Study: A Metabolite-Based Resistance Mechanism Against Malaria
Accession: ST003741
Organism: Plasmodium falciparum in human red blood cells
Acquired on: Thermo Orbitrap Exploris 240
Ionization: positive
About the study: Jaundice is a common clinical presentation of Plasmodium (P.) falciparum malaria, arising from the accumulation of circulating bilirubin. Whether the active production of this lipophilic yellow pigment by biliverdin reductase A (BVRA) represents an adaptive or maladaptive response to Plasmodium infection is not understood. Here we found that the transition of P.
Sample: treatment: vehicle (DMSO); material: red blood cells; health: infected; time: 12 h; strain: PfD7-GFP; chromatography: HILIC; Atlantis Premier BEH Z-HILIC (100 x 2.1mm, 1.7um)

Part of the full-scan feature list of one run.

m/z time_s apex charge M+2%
844.164 1005 3.3e5 - -
848.775 1005 2.9e5 - -
798.685 1005 2.7e5 - -
894.879 1005 2.7e5 - -
805.579 1005 2.6e5 - -
804.207 1005 2.6e5 - -
760.399 1005 2.3e5 - -
845.219 1005 2.2e5 - -
801.522 1005 2.2e5 - -
848.105 1005 2.1e5 2 -
847.329 1005 1.9e5 - -
760.450 1005 1.6e5 - -
798.580 1006 5.0e5 - -
893.468 1006 4.8e5 1 -
800.684 1006 3.4e5 - -
844.941 1006 3.3e5 3 -
760.599 1006 2.7e5 - -
796.000 1006 2.7e5 - -
839.608 1006 2.6e5 - -
845.773 1006 2.4e5 - -
838.497 1006 2.2e5 - -
760.500 1006 2.0e5 - -
895.995 1006 2.0e5 - -
889.351 1006 1.9e5 - -
760.700 1006 1.8e5 - -
888.939 1006 1.5e5 - -
714.726 1006 1.4e5 - -
798.473 1007 5.6e5 - -
228.195 1007 3.8e5 - -
800.787 1007 3.4e5 - -
842.000 1007 3.2e5 3 -
758.599 1007 2.7e5 - -
887.291 1007 2.2e5 - -
839.775 1007 2.0e5 - -
188.128 1007 1.4e5 - -
887.231 1007 1.4e5 - -
893.175 1008 5.0e5 - -
277.158 1008 3.2e5 - -
893.644 1008 2.6e5 1 -
805.845 1008 1.9e5 - -
800.525 1009 4.8e5 - -
758.300 1009 4.3e5 - -
795.472 1009 1.9e5 - -
722.334 1009 1.9e5 - -
839.386 1009 1.4e5 3 -
886.471 1009 9.9e4 - -
800.314 1010 3.3e5 - -
839.553 1010 2.7e5 - -
846.052 1010 1.6e5 - -
798.053 1011 5.3e5 - -
891.526 1011 1.9e5 - -
798.737 1011 1.9e5 - -
891.469 1011 1.8e5 - -
892.646 1011 1.7e5 - -
794.103 1011 1.6e5 - -
714.809 1011 1.4e5 - -
723.526 1011 1.4e5 - -
90.091 1011 1.1e5 - -
797.999 1012 3.7e5 - -
888.174 1012 2.8e5 - -
723.335 1012 2.3e5 - -
840.833 1012 2.3e5 - -
805.792 1012 2.1e5 - -
846.106 1012 1.9e5 - -
887.526 1012 1.8e5 - -
756.550 1012 1.7e5 - -
887.880 1012 1.4e5 - -
896.524 1013 2.7e5 - -
757.652 1013 2.4e5 - -
805.685 1013 2.3e5 - -
794.893 1013 2.2e5 - -
887.938 1013 2.2e5 - -
839.052 1013 2.2e5 - -
758.100 1013 1.9e5 - -
846.774 1013 1.9e5 - -
837.885 1013 1.7e5 - -
845.887 1013 1.7e5 - -
890.294 1013 1.5e5 - -
79.021 1013 9.7e4 - -
896.936 1013 9.6e4 - -
888.352 1013 3.8e5 - -
796.104 1013 2.5e5 - -
850.501 1013 2.3e5 - -
794.630 1013 2.2e5 - -
892.527 1013 2.1e5 - -
846.940 1013 2.1e5 - -
794.525 1013 2.0e5 - -
839.497 1013 1.7e5 - -
839.220 1013 1.6e5 - -
848.163 1013 1.5e5 - -
832.273 1013 9.5e4 - -
799.052 1014 3.2e5 - -
889.586 1014 2.6e5 - -
795.367 1014 2.4e5 - -
793.945 1014 2.2e5 - -
688.547 1014 2.1e5 - -
802.207 1014 1.9e5 - -
847.995 1014 1.7e5 3 -
846.885 1014 1.6e5 - -
759.800 1014 1.5e5 - -
714.558 1014 1.3e5 - -
845.440 1014 1.3e5 - -
802.471 1014 1.2e5 - -
838.274 1015 2.4e5 - -
794.946 1015 2.3e5 - -
892.820 1015 2.0e5 - -
888.057 1015 1.8e5 - -
796.579 1015 1.8e5 - -
779.335 1015 1.7e5 - -
760.398 1015 1.3e5 - -
801.207 1015 1.2e5 - -
796.632 1015 1.2e5 - -
837.330 1015 9.8e4 - -
849.664 1015 8.0e4 - -
799.106 1016 5.7e5 - -
844.719 1016 3.8e5 - -
799.788 1016 2.3e5 - -
838.330 1016 1.6e5 - -
721.096 1017 3.4e5 - -
893.937 1017 2.0e5 - -
793.893 1017 1.9e5 - -
887.409 1017 1.9e5 - -
688.502 1017 1.5e5 - -
889.235 1017 1.5e5 - -
225.126 1017 1.2e5 - -
756.950 1017 1.2e5 - -
889.763 1018 4.5e5 - -
837.944 1018 2.4e5 - -
797.632 1018 2.3e5 - -
844.219 1018 1.9e5 1 -
805.529 1018 1.5e5 - -
802.682 1018 1.3e5 - -
838.442 1018 1.1e5 - -
838.498 1018 1.1e5 - -
801.049 1018 7.9e4 - -
721.383 1019 5.3e5 - -
805.740 1019 2.7e5 - -
797.581 1019 2.7e5 - -
838.666 1019 2.5e5 - -
756.350 1019 2.4e5 - -
837.162 1019 2.3e5 - -
721.525 1019 2.3e5 - -
796.526 1019 2.3e5 - -
756.600 1019 2.2e5 - -
846.718 1019 1.9e5 - -
802.365 1019 1.8e5 - -
714.725 1019 1.4e5 - -
886.293 1019 1.4e5 - -
88.574 1019 1.2e5 - -
794.157 1019 1.1e5 - -
794.789 1020 3.9e5 - -
779.609 1020 3.4e5 - -
844.607 1020 2.9e5 - -
838.831 1020 2.8e5 2 -
758.151 1020 1.6e5 - -
896.759 1020 1.2e5 - -
850.111 1020 1.1e5 - -
838.943 1021 3.5e5 - -
890.353 1021 3.1e5 1 -
794.841 1021 2.8e5 - -
893.528 1021 2.1e5 - -
802.420 1021 2.1e5 - -
756.650 1021 2.1e5 - -
838.386 1021 1.8e5 - -
850.556 1021 1.7e5 - -
888.467 1021 1.7e5 - -
800.997 1021 1.6e5 - -
887.585 1021 1.5e5 - -
805.369 1021 1.3e5 - -
88.580 1021 1.1e5 - -
794.684 1022 3.0e5 - -
759.151 1022 2.8e5 - -
754.999 1022 2.6e5 - -
839.722 1022 2.3e5 - -
758.600 1022 2.1e5 - -
840.110 1022 2.1e5 - -
805.635 1022 1.8e5 - -
758.201 1022 1.6e5 - -
895.347 1022 1.5e5 - -
892.761 1022 1.5e5 - -
88.562 1022 1.3e5 - -
837.498 1022 1.2e5 - -
792.998 1022 1.2e5 - -
794.263 1022 1.1e5 - -
779.973 1022 1.1e5 - -
849.441 1022 1.0e5 - -
93.501 1022 9.8e4 - -
842.166 1023 4.1e5 - -
843.444 1023 4.1e5 - -
794.736 1023 2.5e5 - -
841.889 1023 2.3e5 - -
795.420 1023 1.9e5 - -
797.737 1023 1.9e5 - -
186.981 1023 1.9e5 - -
799.839 1023 1.6e5 - -
847.714 1023 1.5e5 - -
845.995 1023 1.3e5 - -
88.556 1023 1.3e5 - -
888.820 1023 1.1e5 - -
759.251 1024 3.4e5 - -
887.997 1024 2.3e5 - -
794.049 1024 2.3e5 - -
688.410 1024 2.1e5 - -
888.292 1024 2.1e5 - -
840.777 1024 2.0e5 - -
798.842 1024 1.9e5 - -
760.098 1024 1.4e5 - -
795.103 1024 1.3e5 - -
839.998 1024 1.2e5 - -
839.055 1024 2.8e5 - -
891.469 1024 2.5e5 - -
846.939 1024 2.1e5 - -
857.870 1024 2.0e5 - -
800.684 1024 1.8e5 - -
723.430 1024 1.7e5 - -
842.944 1024 1.7e5 - -
889.468 1024 1.6e5 - -
93.494 1024 1.5e5 - -
845.940 1024 1.4e5 - -
838.554 1024 1.1e5 - -
893.646 1024 1.1e5 - -
796.421 1025 3.5e5 - -
794.999 1025 2.5e5 - -
839.165 1025 2.3e5 - -
795.578 1025 1.9e5 - -
721.574 1025 1.7e5 - -
805.529 1025 1.6e5 - -
886.409 1025 1.4e5 - -
858.282 1025 1.3e5 - -
840.389 1026 4.8e5 - -
723.287 1026 3.0e5 - -
892.469 1026 2.8e5 - -
756.399 1026 2.8e5 - -
850.281 1026 2.6e5 - -
888.057 1026 2.6e5 - -
756.551 1026 2.2e5 - -
837.942 1026 2.2e5 - -
756.450 1026 2.0e5 - -
714.559 1026 2.0e5 - -
891.409 1026 1.9e5 - -
889.646 1027 3.0e5 - -
839.387 1027 2.8e5 - -
894.113 1027 2.5e5 - -
839.442 1027 2.4e5 - -
760.398 1027 2.0e5 - -
758.500 1027 1.9e5 - -
846.607 1027 1.7e5 2 -
93.476 1027 1.7e5 - -
779.883 1027 1.7e5 - -
843.276 1027 1.6e5 - -
843.055 1027 1.5e5 - -
849.162 1027 9.3e4 - -
194.975 1027 8.8e4 - -
840.499 1028 4.9e5 - -
797.528 1028 4.0e5 - -
894.643 1028 3.4e5 - -
759.652 1028 3.4e5 - -
795.526 1028 3.0e5 - -
844.774 1028 2.9e5 - -
894.349 1028 2.9e5 - -
796.105 1028 2.7e5 - -
760.299 1028 2.6e5 - -
890.056 1028 2.4e5 - -
841.890 1028 2.2e5 - -
887.350 1028 2.2e5 - -
758.300 1028 2.1e5 - -
837.276 1028 1.9e5 - -
794.208 1028 1.8e5 - -
837.219 1028 1.7e5 - -
858.170 1028 1.6e5 - -
795.473 1028 1.6e5 - -
890.235 1028 1.3e5 - -
203.223 1028 8.4e4 - -
800.049 1029 3.2e5 - -
721.478 1029 2.8e5 - -
723.240 1029 2.3e5 - -
758.350 1029 2.2e5 - -
796.685 1029 1.9e5 - -
93.482 1029 1.8e5 - -
755.149 1029 1.6e5 - -
887.764 1029 1.2e5 - -
850.111 1029 1.2e5 2 -
79.021 1029 9.6e4 - -
840.443 1030 4.9e5 - -
891.177 1030 4.9e5 - -
838.776 1030 3.9e5 1 -
794.894 1030 3.9e5 - -
889.821 1030 3.7e5 - -
779.791 1030 3.2e5 - -
888.115 1030 3.2e5 - -
893.995 1030 3.0e5 - -
839.109 1030 2.4e5 - -
794.578 1030 2.0e5 - -
721.049 1030 1.9e5 - -
888.702 1030 1.7e5 - -
837.831 1030 1.6e5 3 -
149.953 1030 1.2e5 - -
721.144 1031 5.3e5 - -
779.699 1031 3.6e5 - -
797.581 1031 2.7e5 - -
889.586 1031 2.7e5 - -
723.335 1031 2.4e5 - -
802.101 1031 1.5e5 - -
887.231 1031 1.5e5 - -
798.789 1031 1.2e5 - -
837.720 1031 1.1e5 - -
805.898 1031 1.1e5 - -
352.245 1031 8.0e4 - -
839.665 1032 2.8e5 - -
800.155 1032 2.7e5 - -
796.631 1032 2.4e5 - -
891.528 1032 2.1e5 - -
802.262 1032 2.1e5 - -
889.527 1032 1.9e5 - -
887.879 1032 1.7e5 - -
93.470 1032 1.5e5 - -
885.579 1032 1.4e5 - -
889.406 1032 9.8e4 - -
799.052 1033 3.3e5 - -
846.884 1033 2.6e5 - -
845.108 1033 2.1e5 - -
838.609 1033 2.0e5 - -
891.585 1033 1.9e5 - -
93.488 1033 1.8e5 - -
838.386 1033 1.7e5 - -
888.468 1033 1.7e5 - -
887.410 1033 1.6e5 - -
779.244 1033 1.5e5 - -
758.651 1033 1.4e5 - -
88.568 1033 1.3e5 - -
838.497 1033 1.3e5 - -
896.408 1033 1.2e5 - -
794.314 1033 1.0e5 - -
889.763 1034 3.8e5 - -
838.220 1034 2.7e5 - -
779.427 1034 2.7e5 - -
799.839 1034 2.5e5 - -
850.224 1034 2.3e5 - -
723.383 1034 2.2e5 - -
799.891 1034 2.2e5 - -
891.645 1034 2.1e5 - -
758.250 1034 1.7e5 2 -
837.052 1034 1.5e5 - -
885.464 1034 1.5e5 - -
760.599 1034 1.3e5 - -
888.998 1034 1.3e5 - -
760.449 1034 1.3e5 - -
800.208 1035 3.4e5 - -
840.889 1035 2.9e5 - -
794.104 1035 2.7e5 1 -
799.945 1035 2.4e5 - -
844.056 1035 2.0e5 - -
840.722 1035 2.0e5 - -
795.577 1035 2.0e5 - -
840.832 1035 1.8e5 - -
847.051 1035 1.8e5 - -
840.051 1035 1.8e5 - -
758.399 1035 1.8e5 - -
850.560 1035 1.7e5 - -
758.601 1035 1.6e5 - -
793.893 1035 1.4e5 - -
845.662 1035 1.4e5 - -
797.790 1035 1.2e5 - -
895.584 1035 1.2e5 - -
891.411 1035 1.1e5 - -
846.219 1035 1.0e5 - -
844.273 1036 3.5e5 - -
889.999 1036 3.2e5 - -
756.950 1036 3.1e5 - -
800.102 1036 3.1e5 - -
758.551 1036 2.9e5 - -
836.330 1036 2.1e5 - -
802.471 1036 1.8e5 - -
795.630 1036 1.6e5 - -
688.593 1036 1.5e5 - -
800.735 1036 1.5e5 - -
93.464 1036 1.4e5 - -
793.262 1036 1.3e5 - -
886.526 1036 9.3e4 - -
98.974 1036 8.5e4 - -
250.177 1036 8.2e4 - -
840.666 1036 3.0e5 3 -
796.473 1036 2.7e5 - -
64.016 1036 2.7e5 - -
844.218 1036 2.6e5 3 -
190.979 1036 2.5e5 - -
894.289 1036 2.3e5 - -
893.877 1036 2.2e5 - -
795.157 1036 1.7e5 - -
796.685 1036 1.6e5 - -
802.049 1036 1.3e5 - -
839.278 1036 1.3e5 - -
840.945 1037 4.4e5 1 33
894.173 1037 3.7e5 - -
839.333 1037 2.6e5 - -
723.192 1037 2.6e5 - -
839.721 1037 2.5e5 - -
779.335 1037 2.3e5 - -
893.818 1037 2.3e5 - -
894.232 1037 2.3e5 - -
